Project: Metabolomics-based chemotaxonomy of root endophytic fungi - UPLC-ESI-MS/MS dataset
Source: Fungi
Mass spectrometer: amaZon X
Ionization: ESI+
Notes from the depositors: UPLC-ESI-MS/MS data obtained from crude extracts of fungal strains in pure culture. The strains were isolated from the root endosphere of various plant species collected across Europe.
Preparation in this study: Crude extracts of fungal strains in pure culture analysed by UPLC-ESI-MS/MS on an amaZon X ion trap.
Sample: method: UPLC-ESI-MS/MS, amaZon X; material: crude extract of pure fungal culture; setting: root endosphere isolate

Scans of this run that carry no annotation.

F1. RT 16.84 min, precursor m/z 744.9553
332.897 23
376.686 21
431.091 40
449.099 51
462.085 20
463.120 45
465.105 11
474.147 18
488.240 18
489.184 12
501.429 21
517.241 32
533.178 15
594.022 14
596.272 16
603.474 27
608.250 53
620.272 11
629.226 29
659.461 14
662.397 30
663.255 36
664.312 98
664.491 89
665.388 28
726.490 37
727.488 100
728.575 34

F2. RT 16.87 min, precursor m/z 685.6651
213.897 26
261.178 21
271.740 13
283.007 18
307.084 13
309.116 49
391.053 36
409.022 13
429.147 31
431.178 18
443.928 15
484.959 17
515.272 11
551.678 26
588.396 11
590.397 22
603.255 11
603.928 14
605.397 11
609.053 21
617.401 100
624.460 18
640.261 72
651.554 14
666.440 20
668.303 15
669.474 29
678.522 14

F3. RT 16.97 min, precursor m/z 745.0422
251.866 34
270.303 44
309.082 52
351.991 34
352.921 26
373.928 25
411.209 41
433.069 58
459.154 26
461.121 44
463.037 62
464.140 72
465.007 57
587.232 43
602.477 81
644.467 27
661.130 49
662.105 30
662.312 32
662.973 25
663.448 27
664.386 100
665.389 71
683.085 30
697.337 25
699.605 56
725.483 61
728.453 71

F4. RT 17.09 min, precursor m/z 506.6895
167.178 7
194.962 17
198.927 7
239.014 11
251.147 4
256.121 10
268.104 100
268.272 29
269.166 24
270.150 5
302.928 8
310.272 6
338.084 5
339.962 8
341.840 8
342.897 5
344.021 5
422.958 3
425.929 11
450.365 8
465.084 5
476.365 4

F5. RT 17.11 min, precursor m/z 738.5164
259.092 24
261.116 7
276.133 42
277.091 8
294.029 8
300.057 8
340.083 4
377.092 4
456.112 7
465.032 5
557.916 5
558.429 100
559.391 26
560.329 26
560.546 12
561.440 4
576.431 44
577.219 6
655.282 4
655.986 4
656.400 5
657.408 5
691.427 10
693.337 11
716.388 5
717.623 5
718.585 5
736.500 7

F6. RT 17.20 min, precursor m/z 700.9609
282.122 4
646.580 3
664.646 13
665.593 7
682.614 100
683.589 47
684.540 4

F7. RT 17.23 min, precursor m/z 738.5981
219.084 5
259.157 17
261.051 13
276.104 24
277.021 5
277.277 7
285.866 5
300.240 4
301.085 8
301.803 4
342.024 9
397.303 5
479.553 5
498.005 10
557.210 5
558.427 100
559.465 41
560.400 25
561.484 7
576.399 37
577.190 7
577.441 8
614.365 7
691.255 6
694.102 5
708.560 8
718.899 5
721.523 5

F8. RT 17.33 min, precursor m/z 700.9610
400.132 2
442.231 2
646.566 5
648.597 3
664.567 13
665.602 9
681.737 3
682.613 100
683.577 41
684.618 9

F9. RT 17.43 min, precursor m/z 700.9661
265.064 3
282.220 5
300.084 2
634.531 2
646.628 6
647.662 3
664.579 17
665.503 8
666.439 3
681.759 3
682.606 100
683.001 4
683.561 47
684.602 10

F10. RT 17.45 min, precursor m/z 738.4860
259.026 55
276.270 96
277.069 34
281.991 20
335.808 31
383.178 30
409.240 24
409.928 22
456.209 26
474.115 26
475.211 26
551.524 28
556.928 38
558.124 40
558.534 100
559.453 54
560.411 42
561.365 22
641.274 26
675.240 29
694.334 34
695.631 24
701.054 65
711.178 25
716.804 24
718.441 30
719.792 31
736.429 23

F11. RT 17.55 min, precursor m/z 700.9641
282.152 5
285.179 3
300.178 5
311.053 3
340.303 5
364.084 2
382.427 2
424.084 3
443.059 2
446.086 2
645.709 13
646.503 6
664.455 29
664.655 5
665.275 3
665.712 27
681.493 6
682.587 100
682.867 14
683.561 98
684.582 19
692.335 3

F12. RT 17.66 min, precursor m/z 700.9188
282.108 4
489.178 11
590.114 3
603.522 8
608.930 3
636.280 2
646.602 12
654.271 4
655.117 3
664.557 8
664.679 5
665.801 14
681.803 2
682.529 100
682.715 25
683.641 84
684.212 3
684.557 3
